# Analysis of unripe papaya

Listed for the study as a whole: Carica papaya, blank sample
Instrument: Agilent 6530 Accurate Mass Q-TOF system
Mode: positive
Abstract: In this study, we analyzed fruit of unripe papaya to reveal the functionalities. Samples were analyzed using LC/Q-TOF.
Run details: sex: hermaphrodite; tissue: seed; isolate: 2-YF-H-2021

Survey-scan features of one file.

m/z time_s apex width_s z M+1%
314.103 536 4.2e3 23 - -
331.100 537 1.0e4 15 - -
383.008 537 4.0e3 24 - -
761.113 538 5.4e3 13 - -
858.093 538 4.3e3 1 - -
490.063 539 7.3e3 21 1 35
432.022 540 2.1e4 19 - -
134.059 540 6.3e3 20 - -
434.020 540 6.1e3 19 - -
473.049 540 9.5e3 25 1 39
858.095 540 4.3e3 13 - -
312.086 540 3.9e3 16 - -
149.951 619 3.8e3 198 - -
125.985 621 4.1e3 267 - -
141.957 639 1.2e4 262 - -
84.959 653 3.7e3 420 - -
158.963 661 6.8e3 257 - -
127.023 663 7.2e3 309 - -
110.008 702 1.2e4 428 - -
168.049 748 4.1e3 141 - -
127.027 806 4.1e3 2 - -
353.061 806 3.9e3 6 1 19
315.105 807 1.5e4 7 - -
333.135 807 7.8e3 5 - -
337.089 807 4.4e3 4 - -
177.031 807 4.1e3 2 - -
169.042 808 5.3e3 8 - -
332.131 808 4.6e4 6 - -
298.094 813 2.0e4 8 - -
205.095 819 2.6e4 8 1 15
188.068 819 1.5e4 8 - -
158.963 827 4.6e3 114 - -
284.075 845 3.8e3 6 - -
371.215 854 4.5e3 6 1 34
418.241 859 8.7e4 7 1 22
158.966 882 3.7e3 3 - -
346.149 884 1.7e4 5 1 17
418.240 894 4.9e3 14 1 25
307.079 900 5.0e3 5 1 23
127.071 911 8.3e3 502 - -
130.158 911 1.1e4 6 - -
272.183 913 5.7e3 6 1 20
151.034 934 5.0e3 89 - -
344.225 943 3.8e3 4 - -
141.958 949 5.5e3 76 - -
256.189 951 9.1e4 6 1 17
406.168 952 7.3e3 4 - -
388.252 970 6.2e3 7 - -
322.119 976 4.8e3 4 1 31
249.055 979 8.1e3 6 2 42
88.039 980 1.1e4 6 1 10
513.078 980 5.4e3 6 1 28
276.024 980 1.5e4 5 1 13
123.043 980 4.9e3 5 - -
238.069 980 8.5e5 6 1 12
260.051 980 5.1e4 4 1 13
220.059 980 4.3e4 6 1 13
497.107 980 3.5e4 5 1 33
734.163 980 1.9e4 4 1 53
750.139 980 1.0e4 4 1 36
529.050 980 6.0e3 5 1 28
306.044 980 4.9e3 8 1 32
301.064 980 4.6e3 7 - -
105.033 980 1.1e4 6 1 9
116.034 980 6.1e3 6 - -
142.031 981 5.8e3 7 - -
159.544 981 5.0e3 7 2 33
393.074 981 4.6e3 6 1 36
151.036 982 1.2e4 11 - -
257.064 982 5.9e3 1 - -
194.080 982 6.8e3 8 - -
508.127 986 7.2e3 6 1 25
136.075 992 5.6e4 6 - -
328.712 993 5.9e3 9 - -
137.078 993 5.4e3 6 - -
328.210 994 1.5e4 9 1 12
432.277 995 7.0e3 5 1 24
246.176 1005 6.4e3 5 - -
291.084 1007 4.5e3 4 - -
141.960 1013 4.4e3 2 - -
476.303 1016 5.1e3 5 - -
531.340 1023 9.7e3 7 1 44
266.174 1024 1.3e4 5 2 37
246.678 1026 4.2e3 9 2 24
252.085 1027 1.0e4 5 1 15
491.345 1037 9.6e4 5 1 31
246.176 1037 8.8e4 5 2 33
493.350 1038 5.7e3 5 - -
247.179 1038 6.1e3 4 - -
247.184 1047 1.3e4 12 2 38
491.345 1049 2.6e4 5 1 33
246.176 1049 2.7e4 4 2 33
238.179 1051 1.4e6 5 2 32
475.350 1051 8.5e5 6 1 31
220.167 1051 6.5e3 5 1 18
407.287 1052 4.3e3 5 1 31
239.683 1052 1.0e4 5 - -
127.071 1057 6.9e3 5 - -
238.179 1061 1.1e6 5 2 32
475.351 1061 9.9e5 6 1 32
220.168 1061 5.6e3 5 1 23
407.288 1062 4.7e3 5 - -
252.157 1066 4.1e3 4 1 23
355.148 1068 8.3e3 4 1 24
238.179 1072 3.0e5 5 2 29
475.350 1073 4.0e5 5 1 29
238.801 1073 4.5e3 2 - -
238.680 1089 5.9e3 12 - -
476.353 1091 4.4e3 15 - -
329.115 1092 6.0e3 4 1 16
245.169 1094 1.1e4 3 - -
251.187 1097 3.9e3 6 - -
183.184 1099 5.1e3 5 - -
168.048 1100 5.5e3 6 - -
239.689 1105 4.1e3 5 - -
239.187 1106 1.3e4 5 1 9
477.366 1106 1.3e4 4 1 29
238.181 1110 8.1e3 4 - -
475.351 1111 6.4e3 28 - -
251.185 1112 5.9e3 15 - -
457.118 1121 4.3e4 4 1 22
254.191 1123 4.4e3 4 - -
252.085 1130 2.9e4 5 1 14
182.189 1132 1.1e4 10 - -
238.181 1134 4.8e3 3 - -
127.023 1134 4.5e3 179 - -
323.105 1139 3.9e3 4 - -
252.194 1140 5.0e3 5 - -
149.044 1156 5.1e3 96 - -
164.135 1169 9.9e3 19 1 13
89.059 1170 9.8e3 19 - -
163.132 1180 1.0e5 19 - -
107.070 1180 2.2e4 19 - -
180.158 1180 5.8e3 19 - -
101.096 1180 5.2e3 19 - -
346.074 1181 3.7e3 6 - -
241.202 1191 4.3e3 5 2 44
151.035 1194 4.8e3 110 - -
151.033 1199 4.2e3 2 - -
207.157 1210 6.5e3 9 - -
183.077 1229 5.9e3 5 - -
151.034 1235 5.1e3 89 - -
127.023 1254 4.7e3 413 - -
168.049 1256 4.1e3 11 1 22
171.148 1265 6.9e3 15 - -
186.220 1268 8.5e3 7 - -
125.985 1285 4.2e3 496 - -
151.034 1303 4.9e3 37 - -
175.095 1328 4.4e3 8 1 11
143.069 1328 4.2e3 12 - -
163.131 1334 4.9e3 60 - -
151.034 1361 5.1e3 52 1 19
244.188 1375 8.4e3 4 1 15
226.179 1376 5.4e3 5 - -
151.034 1377 4.7e3 2 - -
127.071 1410 9.1e3 392 - -
191.162 1411 1.4e4 7 - -
115.111 1412 4.3e3 7 - -
59.050 1412 5.6e3 6 - -
163.074 1415 1.3e4 6 1 11
221.136 1424 4.0e3 7 - -
115.075 1425 4.8e3 5 - -
151.034 1429 4.9e3 72 - -
163.175 1438 3.8e3 5 - -
141.957 1443 4.4e3 188 - -
262.111 1443 4.0e3 8 - -
164.077 1444 8.3e3 13 - -
270.168 1444 4.0e3 10 - -
270.168 1458 9.0e3 11 1 21
239.126 1458 2.5e5 7 1 14
261.107 1458 5.9e4 9 1 15
307.100 1458 4.2e3 5 - -
163.074 1458 1.9e5 7 1 11
117.090 1458 2.7e4 7 1 8
59.050 1459 2.2e4 7 - -
277.081 1459 1.1e4 10 - -
87.044 1466 1.5e4 7 - -
163.128 1466 6.7e3 46 - -
222.168 1467 7.8e3 7 1 19
205.141 1467 3.4e4 7 1 13
163.128 1470 5.2e3 4 - -
151.034 1484 5.2e3 123 - -
228.194 1488 2.6e4 16 - -
274.272 1489 3.5e4 4 1 17
229.197 1489 4.3e3 15 - -
192.137 1494 4.5e3 6 - -
230.245 1496 6.6e3 4 1 23
237.110 1500 6.1e3 5 - -
261.111 1515 4.6e3 8 1 16
239.126 1520 9.5e3 24 - -
223.063 1521 4.2e3 6 - -
237.110 1522 2.0e4 5 1 18
158.152 1522 1.9e4 6 1 12
272.255 1522 4.8e3 6 - -
115.075 1523 1.2e4 6 1 10
254.137 1523 4.5e3 7 1 18
249.204 1530 6.4e3 9 - -
261.111 1531 4.0e3 1 - -
261.108 1533 4.3e3 33 - -
219.185 1534 4.3e3 7 - -
